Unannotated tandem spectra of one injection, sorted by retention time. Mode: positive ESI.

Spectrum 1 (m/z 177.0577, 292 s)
{"ions": {"121.0361": 0.53, "122.0422": 0.05, "149.0258": 1.00, "150.0320": 0.15}}

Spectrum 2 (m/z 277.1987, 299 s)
{"ions": {"105.0777": 0.05, "121.0692": 0.04, "137.0663": 0.07, "149.0284": 0.31, "151.0771": 0.04, "157.1110": 0.04, "165.1039": 0.06, "171.1437": 1.00, "172.1410": 0.16, "202.0842": 0.05, "203.1167": 0.03, "216.1197": 0.07, "217.1200": 0.05, "226.1042": 0.06, "227.0926": 0.05, "231.1254": 0.06, "233.1400": 0.04, "235.9859": 0.03, "241.1143": 0.04, "242.1217": 0.04, "245.0804": 0.05, "259.1351": 0.04}}

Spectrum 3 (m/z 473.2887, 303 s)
{"ions": {"121.1127": 0.05, "122.1224": 0.03, "130.0610": 0.03, "131.0931": 0.04, "145.1051": 0.06, "147.1241": 0.04, "161.1364": 0.03, "169.1025": 0.04, "184.0794": 0.11, "187.1508": 0.04, "225.0925": 0.03, "238.0583": 0.03, "238.2534": 0.09, "243.0664": 0.03, "253.2455": 0.03, "256.2602": 0.04, "295.2244": 0.12, "296.2264": 0.03, "298.2078": 0.04, "298.2709": 0.10, "399.3056": 0.05, "473.2888": 1.00}}

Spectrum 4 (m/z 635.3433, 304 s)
{"ions": {"109.0749": 0.03, "122.0760": 0.03, "141.0229": 0.05, "145.0524": 0.03, "147.1181": 0.03, "155.1041": 0.03, "165.0928": 0.26, "177.0321": 0.03, "214.0147": 0.03, "341.1944": 0.03, "355.1802": 0.03, "439.2817": 0.08, "441.3040": 0.05, "457.2852": 0.11, "458.2900": 0.05, "459.3085": 1.00, "460.3105": 0.42, "461.2721": 0.03, "461.3167": 0.05, "463.2701": 0.03, "501.3155": 0.05, "635.3345": 0.04}}

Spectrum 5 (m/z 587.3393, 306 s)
{"ions": {"124.0777": 0.03, "137.1109": 0.05, "163.1109": 0.03, "168.0861": 0.03, "173.1305": 0.03, "181.0239": 0.05, "184.0810": 0.24, "185.0651": 0.04, "188.1052": 0.04, "256.2050": 0.03, "258.1599": 0.04, "348.9878": 0.03, "392.2325": 0.05, "411.3061": 1.00, "412.3133": 0.28, "479.1130": 0.04, "543.2907": 0.03, "569.3486": 0.04, "585.2601": 0.03}}

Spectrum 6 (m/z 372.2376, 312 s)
{"ions": {"95.0918": 0.60, "102.0452": 0.07, "102.0614": 0.17, "105.0764": 0.11, "109.1068": 0.70, "117.0753": 0.09, "123.1210": 0.28, "130.0538": 1.00, "131.0538": 0.09, "133.1054": 0.09, "145.1004": 0.08, "147.1163": 0.15, "148.0643": 0.91, "149.0703": 0.08, "151.1155": 0.07, "159.1259": 0.07, "165.1700": 0.26, "183.1787": 0.14, "189.1655": 0.16, "209.1271": 0.08, "217.1889": 0.08, "372.2432": 0.07}}

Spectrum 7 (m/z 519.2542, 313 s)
{"ions": {"121.1141": 0.11, "126.0285": 0.16, "145.1050": 0.08, "147.1187": 0.08, "148.0075": 0.08, "159.1221": 0.14, "184.0759": 0.39, "187.1482": 0.07, "199.1548": 0.11, "201.1249": 0.08, "208.0641": 0.16, "213.1653": 0.10, "217.0286": 0.12, "227.1452": 0.18, "227.1859": 0.09, "337.2484": 0.20, "338.2593": 0.09, "341.2072": 0.08, "343.2267": 1.00, "344.2259": 0.36, "462.2649": 0.18, "464.2729": 0.18}}

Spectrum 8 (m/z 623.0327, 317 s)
{"ions": {"245.9420": 0.07, "269.9450": 0.05, "287.9499": 0.05, "289.9440": 0.10, "291.9424": 0.06, "329.9596": 0.06, "331.9524": 0.13, "351.9583": 0.08, "353.9523": 0.07, "373.9578": 0.05, "393.9709": 0.25, "395.9652": 0.09, "413.9752": 0.19, "415.9753": 0.12, "455.9874": 0.21, "457.9882": 0.06, "475.9916": 0.24, "477.9883": 0.36, "540.0057": 1.00, "541.0100": 0.12, "558.0154": 0.39, "623.0317": 0.92}}

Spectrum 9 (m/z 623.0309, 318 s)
{"ions": {"204.9756": 0.05, "247.9329": 0.05, "287.9465": 0.05, "289.9450": 0.07, "290.9263": 0.06, "331.9535": 0.15, "351.9565": 0.07, "353.9566": 0.06, "373.9653": 0.05, "393.9712": 0.29, "395.9687": 0.06, "413.9760": 0.17, "415.9744": 0.16, "455.9878": 0.23, "457.9852": 0.09, "475.9922": 0.29, "477.9891": 0.40, "478.9906": 0.05, "540.0052": 1.00, "541.0038": 0.13, "558.0170": 0.35, "623.0332": 0.95}}

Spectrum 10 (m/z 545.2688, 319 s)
{"ions": {"97.1159": 0.06, "116.0235": 0.05, "162.0273": 0.11, "170.0305": 0.05, "179.0524": 0.04, "185.1366": 0.05, "194.0621": 0.04, "199.0291": 0.08, "200.0205": 0.04, "201.1631": 0.06, "217.0321": 0.18, "222.0876": 0.05, "277.1226": 0.05, "299.2368": 0.05, "344.2323": 0.04, "349.2103": 0.05, "367.2240": 0.10, "368.2135": 0.05, "369.1772": 0.06, "369.2388": 1.00, "370.2507": 0.20, "371.2380": 0.04}}

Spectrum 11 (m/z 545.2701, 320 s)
{"ions": {"123.1229": 0.06, "144.0178": 0.24, "157.0154": 0.05, "162.0274": 0.19, "163.0004": 0.08, "165.0785": 0.12, "184.0825": 0.10, "187.1065": 0.07, "189.1491": 0.05, "199.0307": 0.15, "215.1854": 0.06, "217.0387": 0.31, "255.2062": 0.06, "277.1259": 0.12, "300.2441": 0.06, "349.2086": 0.08, "367.2106": 0.07, "369.2403": 1.00, "370.2418": 0.20, "371.2376": 0.06, "411.2519": 0.08, "545.2690": 0.13}}

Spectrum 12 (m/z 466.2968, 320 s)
{"ions": {"105.0801": 0.09, "109.1074": 0.08, "121.1028": 0.11, "123.1218": 0.09, "125.0067": 0.11, "126.0166": 0.13, "130.0549": 0.47, "147.1199": 0.14, "149.0958": 0.08, "149.1349": 0.15, "162.0236": 0.07, "163.1558": 0.19, "167.0660": 0.06, "175.1506": 0.13, "178.0180": 0.21, "184.0760": 1.00, "185.0750": 0.08, "195.0489": 0.11, "219.1695": 0.07, "269.1274": 0.08, "323.2705": 0.13, "464.1859": 0.07}}

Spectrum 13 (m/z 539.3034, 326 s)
{"ions": {"107.0938": 0.02, "120.9989": 0.03, "121.1045": 0.02, "125.0018": 0.03, "130.0536": 0.03, "138.0277": 0.02, "148.0103": 0.04, "149.1321": 0.02, "161.1345": 0.02, "184.0754": 1.00, "185.0801": 0.03, "189.1695": 0.02, "217.0873": 0.02, "249.0599": 0.02, "267.0617": 0.03, "413.2624": 0.02, "441.3305": 0.15, "442.3409": 0.04, "443.3354": 0.02, "459.3421": 0.43, "460.3466": 0.11, "461.3570": 0.02}}

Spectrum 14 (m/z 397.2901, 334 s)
{"ions": {"108.0864": 0.06, "109.1087": 0.06, "117.0671": 0.07, "120.0742": 0.06, "121.0842": 0.05, "133.0673": 0.06, "135.1244": 0.08, "138.0098": 0.05, "153.0747": 0.06, "162.0649": 0.05, "173.1045": 0.06, "183.1190": 0.10, "184.0736": 0.11, "186.1079": 0.07, "195.1176": 0.06, "211.1131": 0.07, "216.0466": 0.05, "326.0550": 0.06, "350.0301": 0.06, "395.2381": 0.09, "395.2748": 0.07, "397.2916": 1.00}}

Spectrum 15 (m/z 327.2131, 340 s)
{"ions": {"133.0730": 0.01, "137.0632": 0.01, "143.0875": 0.01, "145.1080": 0.01, "152.0649": 0.07, "153.0690": 0.08, "153.0961": 0.01, "154.0721": 0.02, "155.0905": 0.01, "157.1019": 0.01, "169.0595": 0.01, "215.0263": 0.02, "228.1014": 0.02, "229.0819": 0.01, "230.1014": 0.01, "233.0408": 0.06, "233.1938": 0.01, "235.1060": 0.01, "251.0500": 0.09, "263.1876": 0.01, "321.1239": 0.01, "327.2128": 1.00}}

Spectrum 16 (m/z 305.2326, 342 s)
{"ions": {"105.0385": 0.04, "115.0581": 0.05, "125.0085": 0.04, "131.0074": 0.04, "131.0869": 0.04, "147.1182": 0.04, "169.1055": 0.04, "172.9657": 0.05, "182.0313": 0.04, "184.0774": 0.06, "190.9666": 0.04, "191.0267": 0.05, "199.1719": 1.00, "200.1777": 0.17, "201.1820": 0.05, "212.2404": 0.10, "255.0910": 0.04, "281.1122": 0.04}}

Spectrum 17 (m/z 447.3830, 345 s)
{"ions": {"105.0795": 0.03, "109.1103": 0.04, "116.0421": 0.04, "130.0545": 0.05, "137.0491": 0.07, "141.0624": 0.05, "148.0818": 0.04, "165.0937": 1.00, "166.0969": 0.12, "170.1190": 0.03, "180.1077": 0.03, "194.0998": 0.03, "231.0490": 0.03, "233.1173": 0.04, "416.2508": 0.06, "445.2521": 0.12}}

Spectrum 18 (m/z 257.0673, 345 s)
{"ions": {"104.0804": 0.07, "109.1055": 0.08, "115.0614": 0.06, "119.0650": 0.19, "120.0612": 0.09, "124.0491": 0.06, "131.0318": 0.05, "154.0693": 0.12, "194.0742": 0.19, "195.1044": 0.06, "210.0704": 0.18, "211.0780": 0.26, "229.0781": 0.07, "240.0675": 0.28, "240.1672": 0.06, "243.0660": 1.00, "244.0716": 0.12, "257.0661": 0.27}}

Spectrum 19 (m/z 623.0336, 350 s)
{"ions": {"165.0958": 0.23, "287.9469": 0.06, "289.9418": 0.08, "290.9297": 0.05, "291.9429": 0.07, "329.9613": 0.05, "331.9549": 0.11, "349.9620": 0.04, "351.9619": 0.12, "373.9631": 0.04, "393.9719": 0.21, "413.9765": 0.13, "415.9753": 0.14, "455.9837": 0.22, "457.9805": 0.05, "475.9946": 0.19, "477.9888": 0.36, "540.0084": 1.00, "541.0103": 0.13, "558.0150": 0.30, "559.0208": 0.06, "623.0317": 0.96}}

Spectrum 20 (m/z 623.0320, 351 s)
{"ions": {"125.9973": 0.08, "165.0938": 0.21, "274.9312": 0.05, "287.2377": 0.07, "289.9432": 0.08, "290.9307": 0.06, "292.9265": 0.06, "331.9566": 0.15, "351.9548": 0.12, "361.2694": 0.14, "393.9681": 0.30, "413.9774": 0.20, "415.9677": 0.17, "455.9821": 0.22, "457.9808": 0.06, "475.9974": 0.24, "477.9882": 0.48, "540.0054": 1.00, "541.0065": 0.09, "558.0193": 0.33, "559.0226": 0.06, "623.0328": 0.89}}

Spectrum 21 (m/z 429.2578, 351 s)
{"ions": {"104.0983": 0.05, "131.0895": 0.06, "137.1117": 0.05, "165.0949": 0.30, "177.0956": 0.05, "177.1313": 0.05, "184.0720": 0.09, "192.0789": 0.06, "202.1112": 0.06, "212.0902": 0.06, "240.1079": 0.12, "299.1729": 0.08, "300.1744": 0.05, "306.0497": 0.07, "341.1204": 0.06, "349.2764": 0.06, "359.1835": 0.06, "410.2184": 0.07, "427.1671": 0.07, "427.2115": 0.10, "427.2538": 0.10, "429.2612": 1.00}}

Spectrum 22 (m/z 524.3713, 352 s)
{"ions": {"98.9915": 0.02, "104.1132": 0.61, "105.1162": 0.06, "106.1110": 0.02, "109.1092": 0.02, "125.0042": 0.11, "141.0682": 0.02, "148.0027": 0.02, "157.1139": 0.02, "181.0254": 0.08, "184.0774": 1.00, "185.0798": 0.09, "186.0798": 0.02, "308.3023": 0.02, "313.2682": 0.02, "354.2694": 0.02, "383.3540": 0.02, "459.2500": 0.03, "467.2509": 0.03, "469.2633": 0.02, "469.2935": 0.02, "524.3699": 0.27}}

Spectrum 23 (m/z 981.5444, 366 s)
{"ions": {"246.1564": 0.18, "254.1527": 0.15, "311.1706": 0.91, "354.2143": 0.17, "382.2083": 1.00, "383.2081": 0.37, "431.2348": 0.24, "464.3070": 0.12, "488.1796": 0.13, "488.2510": 0.87, "522.3533": 0.81, "523.3583": 0.18, "544.3364": 0.57, "545.3209": 0.23, "559.2927": 0.44, "560.2967": 0.17, "560.3706": 0.18, "578.3302": 0.20, "672.3845": 0.17, "673.3832": 0.13, "801.4252": 0.30, "914.5087": 0.19}}

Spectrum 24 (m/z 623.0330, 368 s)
{"ions": {"287.9523": 0.05, "290.9282": 0.06, "291.9428": 0.06, "311.9441": 0.05, "331.9553": 0.13, "349.9582": 0.07, "351.9574": 0.09, "352.9492": 0.05, "391.9773": 0.07, "393.9683": 0.26, "413.9786": 0.17, "415.9757": 0.19, "455.9871": 0.28, "457.9804": 0.08, "475.9943": 0.18, "477.9917": 0.38, "539.9111": 0.07, "540.0070": 1.00, "541.0128": 0.15, "558.0242": 0.30, "559.0257": 0.06, "623.0342": 0.88}}

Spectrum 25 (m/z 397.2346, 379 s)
{"ions": {"119.0900": 0.05, "164.0768": 0.04, "171.1110": 0.05, "187.1465": 0.04, "261.1914": 0.04, "299.1670": 0.04, "311.9550": 0.04, "335.3377": 0.07, "336.3279": 0.06, "342.1691": 0.04, "350.3432": 0.21, "351.2973": 0.05, "351.3561": 0.07, "363.3253": 0.06, "364.3396": 0.06, "395.2684": 0.10, "397.2330": 1.00}}

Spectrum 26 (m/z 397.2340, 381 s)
{"ions": {"102.0634": 0.03, "121.0987": 0.03, "129.0724": 0.03, "130.0596": 0.03, "175.1614": 0.03, "179.0705": 0.02, "275.1357": 0.03, "283.2300": 0.02, "297.1886": 0.04, "299.1574": 0.05, "317.1558": 0.02, "330.9525": 0.02, "332.3344": 0.03, "334.1786": 0.03, "335.3244": 0.03, "335.3495": 0.05, "350.3402": 0.15, "363.3232": 0.07, "364.3469": 0.03, "365.3320": 0.02, "395.2860": 0.02, "397.2360": 1.00}}

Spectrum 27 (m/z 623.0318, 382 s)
{"ions": {"165.0949": 0.12, "184.0763": 0.05, "287.9417": 0.06, "289.9486": 0.06, "290.9300": 0.07, "291.9357": 0.06, "331.9556": 0.13, "333.9501": 0.06, "351.9626": 0.11, "353.9552": 0.06, "371.9674": 0.06, "393.9708": 0.24, "413.9803": 0.15, "415.9735": 0.20, "455.9876": 0.23, "475.9951": 0.26, "477.9855": 0.35, "478.9895": 0.05, "540.0078": 1.00, "540.9962": 0.09, "558.0152": 0.36, "623.0328": 0.82}}

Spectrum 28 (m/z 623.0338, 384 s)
{"ions": {"165.0953": 0.39, "177.0911": 0.08, "184.0784": 0.06, "191.1069": 0.07, "205.1248": 0.11, "287.9435": 0.06, "289.9460": 0.08, "331.9544": 0.12, "351.9585": 0.10, "373.9676": 0.07, "393.9688": 0.24, "413.9809": 0.18, "415.9689": 0.11, "427.3592": 0.07, "455.9854": 0.21, "457.9746": 0.06, "475.9935": 0.27, "477.9903": 0.36, "540.0058": 1.00, "541.0130": 0.13, "558.0191": 0.38, "623.0320": 0.86}}

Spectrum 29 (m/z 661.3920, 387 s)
{"ions": {"163.0017": 0.01, "199.0221": 0.02, "363.2102": 0.01, "467.3562": 0.01, "485.3571": 1.00, "486.2639": 0.02, "486.3628": 0.32, "487.3660": 0.05, "527.3756": 0.02, "661.3891": 0.10}}

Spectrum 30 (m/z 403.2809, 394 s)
{"ions": {"105.0746": 0.04, "107.0932": 0.04, "121.1091": 0.06, "131.0879": 0.04, "133.0997": 0.05, "136.0715": 0.05, "141.0704": 0.06, "146.1154": 0.05, "147.1194": 0.04, "149.0115": 0.05, "162.0979": 0.04, "163.1178": 0.03, "181.1121": 0.04, "184.0750": 0.07, "189.1357": 0.04, "223.1312": 0.04, "244.0387": 0.04, "297.1691": 0.04, "400.2336": 0.04, "401.2225": 0.05, "401.2617": 0.06, "403.2801": 1.00}}

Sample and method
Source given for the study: animalia
MS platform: maXis
Preparation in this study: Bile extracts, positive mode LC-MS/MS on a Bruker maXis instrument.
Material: bile
Method: positive mode LC-MS/MS, maXis
Dataset: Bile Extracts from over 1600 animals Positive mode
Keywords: Bile Acids, Animals, Bile Salts
Accession: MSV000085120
